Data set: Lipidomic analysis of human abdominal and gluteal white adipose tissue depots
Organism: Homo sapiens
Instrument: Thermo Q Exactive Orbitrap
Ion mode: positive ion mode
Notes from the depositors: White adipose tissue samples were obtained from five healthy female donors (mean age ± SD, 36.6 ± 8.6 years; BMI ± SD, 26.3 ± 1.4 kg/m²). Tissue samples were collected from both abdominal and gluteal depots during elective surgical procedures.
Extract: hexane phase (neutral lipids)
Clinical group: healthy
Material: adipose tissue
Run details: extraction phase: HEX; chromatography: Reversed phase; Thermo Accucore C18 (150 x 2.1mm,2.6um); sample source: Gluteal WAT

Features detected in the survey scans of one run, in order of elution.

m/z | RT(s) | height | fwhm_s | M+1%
550.7927 | 1984 | 4.0e4 | 11 | -
615.3912 | 1984 | 3.9e4 | 38 | 121
906.8450 | 1984 | 3.7e4 | 103 | -
696.4394 | 1984 | 3.5e4 | 70 | -
346.8410 | 1986 | 1.1e5 | 36 | -
402.9033 | 1986 | 9.4e4 | 47 | -
498.7816 | 1986 | 6.8e4 | 36 | -
622.8959 | 1986 | 6.7e4 | 52 | 85
630.2334 | 1986 | 6.4e4 | 71 | -
384.7969 | 1986 | 4.0e4 | 25 | -
400.9296 | 1986 | 3.9e4 | 25 | -
341.8620 | 1986 | 3.7e4 | 19 | -
414.8173 | 1986 | 3.7e4 | 19 | -
738.6611 | 1986 | 3.6e4 | 105 | -
770.2838 | 1986 | 3.1e4 | 28 | -
674.2603 | 1986 | 3.0e4 | 19 | -
398.8024 | 1989 | 6.7e4 | 36 | -
300.0246 | 1989 | 6.1e4 | 55 | -
691.2371 | 1989 | 6.1e4 | 30 | -
338.9116 | 1989 | 4.9e4 | 100 | -
667.0892 | 1989 | 3.9e4 | 25 | -
417.8476 | 1989 | 3.6e4 | 38 | -
376.8208 | 1989 | 3.5e4 | 38 | -
518.7520 | 1989 | 3.5e4 | 14 | -
630.0664 | 1989 | 2.9e4 | 25 | -
430.7936 | 1992 | 1.2e5 | 63 | -
630.4009 | 1992 | 7.4e4 | 63 | -
381.8991 | 1992 | 5.2e4 | 36 | -
743.8682 | 1992 | 3.2e4 | 47 | -
463.8904 | 1992 | 3.2e4 | 22 | -
709.0473 | 1992 | 2.8e4 | 11 | -
334.9154 | 1995 | 1.1e5 | 73 | -
752.6746 | 1995 | 5.1e4 | 60 | -
266.9278 | 1995 | 3.1e4 | 41 | -
316.9290 | 1995 | 2.7e4 | 30 | -
403.8326 | 1997 | 6.0e4 | 73 | -
307.9545 | 1997 | 5.1e4 | 70 | -
601.2172 | 1997 | 4.6e4 | 36 | -
532.8622 | 1997 | 4.6e4 | 62 | -
628.7392 | 1997 | 3.3e4 | 19 | -
694.5634 | 1997 | 3.2e4 | 57 | -
437.9131 | 1997 | 3.0e4 | 38 | -
464.8741 | 2000 | 7.6e4 | 81 | -
436.8792 | 2000 | 3.0e4 | 25 | -
379.9371 | 2000 | 2.7e4 | 25 | -
546.8655 | 2003 | 4.3e4 | 65 | -
315.9084 | 2003 | 3.9e4 | 49 | -
459.8475 | 2003 | 3.6e4 | 67 | -
752.6048 | 2003 | 3.3e4 | 49 | -
740.6040 | 2003 | 3.1e4 | 22 | -
690.7704 | 2003 | 3.0e4 | 89 | -
251.1647 | 2003 | 2.9e4 | 73 | -
767.6968 | 2003 | 2.7e4 | 41 | -
600.7882 | 2003 | 2.6e4 | 19 | -
326.9856 | 2006 | 5.4e4 | 76 | -
292.9426 | 2006 | 5.4e4 | 70 | -
456.9438 | 2006 | 4.4e4 | 54 | -
280.9936 | 2006 | 3.8e4 | 54 | -
376.8716 | 2006 | 3.6e4 | 65 | -
284.9386 | 2006 | 3.6e4 | 57 | -
496.8234 | 2006 | 3.3e4 | 81 | -
338.9244 | 2006 | 3.2e4 | 36 | -
354.8856 | 2006 | 2.8e4 | 22 | -
279.0328 | 2008 | 4.8e4 | 95 | -
357.9555 | 2008 | 4.4e4 | 57 | -
370.9153 | 2008 | 4.2e4 | 65 | -
313.9110 | 2008 | 3.9e4 | 46 | -
684.7531 | 2008 | 3.8e4 | 51 | -
761.4784 | 2008 | 3.8e4 | 36 | -
335.0330 | 2008 | 3.0e4 | 51 | -
316.2850 | 2008 | 2.8e4 | 43 | -
486.8082 | 2011 | 3.7e4 | 70 | -
436.9291 | 2011 | 3.7e4 | 46 | -
342.2641 | 2011 | 3.1e4 | 27 | -
540.9090 | 2011 | 2.7e4 | 16 | -
608.5549 | 2014 | 5.7e4 | 60 | -
618.3498 | 2014 | 2.7e4 | 38 | -
260.0019 | 2016 | 3.2e4 | 33 | -
363.8310 | 2016 | 2.8e4 | 30 | -
668.7750 | 2016 | 2.5e4 | 22 | -
292.9861 | 2019 | 4.4e4 | 94 | -
325.9172 | 2019 | 3.4e4 | 51 | -
666.9220 | 2019 | 2.8e4 | 19 | -
263.1646 | 2019 | 2.7e4 | 48 | -
288.2901 | 2019 | 2.6e4 | 13 | -
490.3750 | 2019 | 2.5e4 | 27 | -
624.5202 | 2025 | 3.2e4 | 62 | -
304.1547 | 2025 | 2.7e4 | 24 | -
488.3591 | 2025 | 2.5e4 | 13 | -
345.2642 | 2025 | 2.5e4 | 32 | -
593.3781 | 2027 | 3.6e4 | 48 | -
452.2346 | 2027 | 3.0e4 | 19 | -
685.5809 | 2027 | 2.6e4 | 30 | -
804.6723 | 2030 | 3.1e4 | 70 | -
736.6458 | 2030 | 2.8e4 | 21 | -
403.9141 | 2030 | 2.4e4 | 16 | -
527.8343 | 2033 | 3.7e4 | 46 | -
406.9364 | 2035 | 2.6e4 | 19 | -
844.7409 | 2035 | 2.6e4 | 29 | -
659.5844 | 2038 | 4.7e4 | 57 | -
445.9605 | 2038 | 4.1e4 | 89 | -
863.7880 | 2041 | 3.5e4 | 16 | -
272.1861 | 2041 | 3.1e4 | 32 | -
667.0891 | 2043 | 3.8e4 | 43 | -
917.8001 | 2043 | 3.4e4 | 27 | -
744.0685 | 2043 | 3.3e4 | 24 | -
396.3676 | 2043 | 3.0e4 | 59 | -
341.2328 | 2043 | 3.0e4 | 32 | -
894.8070 | 2043 | 2.8e4 | 29 | -
316.2123 | 2043 | 2.7e4 | 37 | -
502.8421 | 2046 | 2.7e4 | 24 | -
470.8220 | 2049 | 3.3e4 | 56 | -
332.9920 | 2049 | 3.0e4 | 35 | -
781.6749 | 2049 | 2.8e4 | 59 | -
297.2064 | 2049 | 2.7e4 | 56 | -
460.2940 | 2049 | 2.4e4 | 16 | -
623.2300 | 2051 | 3.1e4 | 24 | -
329.2521 | 2051 | 2.9e4 | 19 | -
446.3485 | 2051 | 2.8e4 | 21 | -
527.8691 | 2054 | 3.8e4 | 78 | -
420.8239 | 2054 | 3.1e4 | 19 | -
373.2755 | 2054 | 3.1e4 | 27 | -
317.9060 | 2054 | 3.0e4 | 24 | -
479.2626 | 2054 | 2.7e4 | 40 | -
542.8231 | 2057 | 4.5e4 | 75 | -
652.2463 | 2057 | 3.7e4 | 16 | -
659.9181 | 2057 | 3.4e4 | 43 | -
484.3451 | 2057 | 3.4e4 | 24 | -
768.6674 | 2057 | 2.9e4 | 95 | -
540.9092 | 2057 | 2.6e4 | 27 | -
782.6502 | 2059 | 3.4e4 | 24 | -
768.6350 | 2059 | 3.2e4 | 92 | -
684.8133 | 2059 | 3.2e4 | 37 | -
549.4887 | 2059 | 2.9e4 | 24 | -
622.8953 | 2065 | 3.4e4 | 27 | -
614.5649 | 2065 | 2.7e4 | 38 | -
863.7880 | 2065 | 2.6e4 | 38 | -
659.7507 | 2070 | 3.3e4 | 19 | -
418.3043 | 2070 | 2.7e4 | 19 | -
618.3497 | 2073 | 3.0e4 | 27 | -
272.2224 | 2078 | 3.2e4 | 83 | -
645.0758 | 2083 | 5.3e4 | 119 | -
790.6570 | 2083 | 4.0e4 | 100 | -
634.4533 | 2083 | 3.1e4 | 19 | -
917.8001 | 2083 | 2.3e4 | 16 | -
